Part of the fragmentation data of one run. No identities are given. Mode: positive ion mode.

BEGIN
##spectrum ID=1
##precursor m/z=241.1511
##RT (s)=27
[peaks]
84.083   5 | 98.090   2 | 109.053   1 | 120.011   3
128.102   4 | 142.942   1 | 144.102   3 | 152.112   1
168.103   5 | 196.093   15 | 198.106   1 | 241.153   100
END

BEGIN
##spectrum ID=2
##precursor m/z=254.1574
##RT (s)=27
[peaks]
98.057   4 | 116.069   2 | 125.070   11 | 135.069   2
158.086   2 | 167.116   23 | 168.116   2 | 193.099   2
194.128   4 | 195.111   100 | 196.114   12 | 197.117   2
237.135   2 | 254.160   4
END

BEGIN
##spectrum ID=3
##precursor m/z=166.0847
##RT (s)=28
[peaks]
77.035   2 | 91.052   9 | 92.057   1 | 93.068   7
94.068   1 | 102.045   4 | 103.052   100 | 104.055   13
107.044   1 | 118.063   3 | 119.070   3 | 120.077   75
121.081   9
END

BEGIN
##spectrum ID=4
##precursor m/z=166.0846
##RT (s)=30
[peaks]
77.037   2 | 91.052   9 | 92.055   1 | 93.068   5
102.044   4 | 103.052   100 | 104.055   11 | 105.056   1
107.048   2 | 118.063   3 | 119.071   3 | 120.079   85
121.082   10
END

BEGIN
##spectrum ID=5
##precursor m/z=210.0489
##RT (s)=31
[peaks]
91.052   8 | 92.049   7 | 94.064   15 | 104.046   6
117.057   7 | 118.064   34 | 120.043   41 | 121.044   5
128.047   5 | 132.042   21 | 136.077   7 | 146.060   100
147.063   9 | 174.054   16
END

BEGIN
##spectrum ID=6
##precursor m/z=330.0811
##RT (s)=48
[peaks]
108.042   15 | 116.060   8 | 136.037   100 | 137.041   11
148.037   8 | 151.036   17 | 154.049   7 | 160.037   10
163.092   7 | 178.052   8 | 187.108   10 | 214.048   6
219.051   7 | 264.121   8
END

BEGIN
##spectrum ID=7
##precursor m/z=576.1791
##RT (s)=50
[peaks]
118.061   2 | 121.026   57 | 122.031   2 | 144.078   3
146.059   16 | 159.092   3 | 170.058   1 | 188.069   100
189.073   10 | 190.072   2 | 196.059   58 | 197.060   4
205.096   12 | 206.097   2
END

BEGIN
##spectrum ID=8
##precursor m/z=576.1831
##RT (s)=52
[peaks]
113.024   2 | 121.028   48 | 122.030   4 | 144.078   2
146.059   13 | 147.060   3 | 159.092   4 | 188.068   100
189.073   13 | 190.069   2 | 196.058   56 | 197.059   9
205.094   14 | 206.093   3
END

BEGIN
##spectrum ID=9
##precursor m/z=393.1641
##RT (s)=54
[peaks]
118.065   4 | 132.078   2 | 144.080   7 | 146.059   35
147.061   4 | 159.090   4 | 170.058   3 | 188.068   100
189.072   11 | 190.079   1 | 205.095   7
END

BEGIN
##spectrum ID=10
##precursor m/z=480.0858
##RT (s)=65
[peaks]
88.041   3 | 113.055   3 | 169.029   3 | 217.020   100
218.028   12 | 218.997   3 | 258.037   3 | 269.031   3
287.025   5 | 289.021   4 | 304.056   33 | 357.026   3
END

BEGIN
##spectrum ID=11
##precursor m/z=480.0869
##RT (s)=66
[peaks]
132.038   5 | 217.023   100 | 218.026   19 | 219.016   3
301.073   3 | 304.055   37 | 305.065   6
END

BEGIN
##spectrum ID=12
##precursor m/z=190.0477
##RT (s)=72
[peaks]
89.036   9 | 116.049   45 | 117.054   7 | 118.066   4
129.038   3 | 134.059   7 | 143.078   2 | 144.044   28
145.050   3 | 162.052   100 | 163.053   9
END

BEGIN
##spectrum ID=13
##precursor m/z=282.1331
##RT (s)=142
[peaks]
85.025   21 | 86.032   6 | 93.032   6 | 121.026   100
122.028   11 | 139.036   8 | 144.100   9 | 147.092   6
END

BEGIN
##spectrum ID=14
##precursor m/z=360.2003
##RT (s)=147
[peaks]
93.067   6 | 95.047   7 | 97.062   21 | 111.077   5
121.065   8 | 139.073   100 | 140.078   6 | 144.100   8
157.088   7 | 163.068   6 | 165.051   7 | 239.092   27
265.101   17 | 360.195   29
END

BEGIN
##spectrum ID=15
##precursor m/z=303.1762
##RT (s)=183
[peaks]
187.090   14 | 197.078   6 | 212.099   8 | 215.111   8
216.094   6 | 217.098   11 | 225.102   13 | 226.084   6
227.116   7 | 229.099   6 | 243.109   6 | 247.012   6
255.128   6 | 303.176   100
END

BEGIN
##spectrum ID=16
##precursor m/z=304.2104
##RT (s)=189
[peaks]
85.028   100 | 125.094   16 | 130.061   17 | 132.079   27
143.109   10 | 144.077   16 | 144.097   27 | 146.058   51
159.087   46 | 170.063   18 | 188.069   61 | 201.101   18
227.130   18 | 304.210   49
END

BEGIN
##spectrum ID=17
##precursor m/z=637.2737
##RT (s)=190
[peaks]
128.070   6 | 130.085   20 | 147.111   10 | 225.123   24
255.111   26 | 266.082   6 | 283.107   51 | 284.111   10
287.124   30 | 305.134   9 | 323.145   100 | 324.149   13
587.238   10 | 605.247   7
END

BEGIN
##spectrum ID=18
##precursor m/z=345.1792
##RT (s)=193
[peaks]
85.027   5 | 91.053   4 | 119.083   17 | 130.047   11
137.093   7 | 144.099   5 | 147.079   28 | 165.088   8
217.023   100 | 218.026   9 | 224.106   5 | 239.116   9
254.117   26 | 255.118   5
END

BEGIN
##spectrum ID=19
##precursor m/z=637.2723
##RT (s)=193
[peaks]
128.070   4 | 130.086   14 | 147.112   10 | 180.105   3
225.124   18 | 255.114   18 | 283.109   67 | 284.111   12
287.123   22 | 305.134   10 | 323.145   100 | 324.149   13
587.237   10 | 605.248   10
END

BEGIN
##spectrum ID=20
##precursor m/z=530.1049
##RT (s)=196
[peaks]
110.059   10 | 126.051   7 | 138.052   37 | 139.059   5
156.061   4 | 170.025   31 | 171.032   3 | 185.050   10
221.108   4 | 320.084   4 | 321.093   7 | 354.075   100
355.076   17 | 356.074   5
END

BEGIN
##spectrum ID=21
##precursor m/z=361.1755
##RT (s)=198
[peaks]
179.074   9 | 226.106   9 | 227.089   16 | 227.122   19
228.106   11 | 229.095   9 | 255.113   31 | 259.145   17
267.104   9 | 271.153   10 | 287.142   100 | 288.128   30
329.153   19 | 333.141   17
END

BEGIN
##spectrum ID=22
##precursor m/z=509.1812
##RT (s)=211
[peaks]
227.119   16 | 241.097   19 | 253.098   7 | 255.113   100
256.118   13 | 257.128   7 | 269.128   13 | 271.109   33
272.111   9 | 283.109   69 | 284.111   11 | 301.118   19
302.121   5 | 459.142   9
END

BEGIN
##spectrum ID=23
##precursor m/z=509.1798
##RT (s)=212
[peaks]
210.091   6 | 227.117   9 | 229.099   4 | 241.098   28
242.102   6 | 255.113   100 | 256.116   16 | 269.127   8
271.108   12 | 283.108   57 | 284.110   11 | 301.118   22
302.123   5 | 459.143   7
END

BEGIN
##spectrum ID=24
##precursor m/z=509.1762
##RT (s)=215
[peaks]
227.119   10 | 228.109   3 | 240.091   4 | 241.098   31
242.098   4 | 255.114   100 | 256.118   14 | 257.124   4
269.127   4 | 283.109   77 | 284.112   14 | 301.119   14
333.128   4 | 459.140   6
END

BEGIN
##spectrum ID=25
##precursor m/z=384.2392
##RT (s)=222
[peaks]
110.055   3 | 138.060   6 | 142.088   2 | 154.049   5
167.069   3 | 185.054   4 | 196.074   3 | 209.088   2
221.066   3 | 221.110   100 | 222.109   11 | 247.124   12
307.065   3 | 336.166   15
END

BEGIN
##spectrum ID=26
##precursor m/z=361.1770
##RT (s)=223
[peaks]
199.123   9 | 200.109   7 | 214.107   6 | 227.119   58
228.105   23 | 241.099   6 | 255.113   81 | 256.100   8
256.119   10 | 259.144   8 | 287.139   100 | 288.134   25
313.158   6 | 329.150   41
END

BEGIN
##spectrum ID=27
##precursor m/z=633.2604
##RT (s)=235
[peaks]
227.118   5 | 241.097   5 | 255.114   100 | 256.116   17
257.127   7 | 283.109   22 | 284.113   3 | 299.139   16
300.144   5 | 301.119   60 | 302.121   13 | 315.134   2
317.092   2 | 357.078   3
END

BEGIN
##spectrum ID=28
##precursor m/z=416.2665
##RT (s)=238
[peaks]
93.070   11 | 133.100   12 | 135.116   31 | 144.103   22
149.132   64 | 159.117   59 | 177.127   48 | 195.138   95
219.140   14 | 240.139   17 | 271.146   14 | 299.139   100
300.141   21 | 416.267   67
END

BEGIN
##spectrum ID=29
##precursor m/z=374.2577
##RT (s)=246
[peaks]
85.028   37 | 144.100   30 | 149.131   61 | 167.144   29
213.146   38 | 225.101   29 | 231.157   100 | 251.122   23
255.111   25 | 267.115   25 | 269.165   37 | 297.125   47
299.135   25 | 325.121   42
END

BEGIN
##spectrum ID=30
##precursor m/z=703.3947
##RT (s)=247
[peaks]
126.057   22 | 138.054   34 | 139.060   7 | 144.066   10
186.079   18 | 187.080   8 | 204.087   100 | 299.107   9
299.144   13 | 300.104   7 | 300.140   9 | 301.119   8
301.145   7 | 464.293   9
END

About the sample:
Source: Homo sapiens
Acquired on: maXis
Study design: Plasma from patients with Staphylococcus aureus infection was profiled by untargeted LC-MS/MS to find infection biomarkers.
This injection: material: plasma
Title: S aureus infection biomarkers
Repository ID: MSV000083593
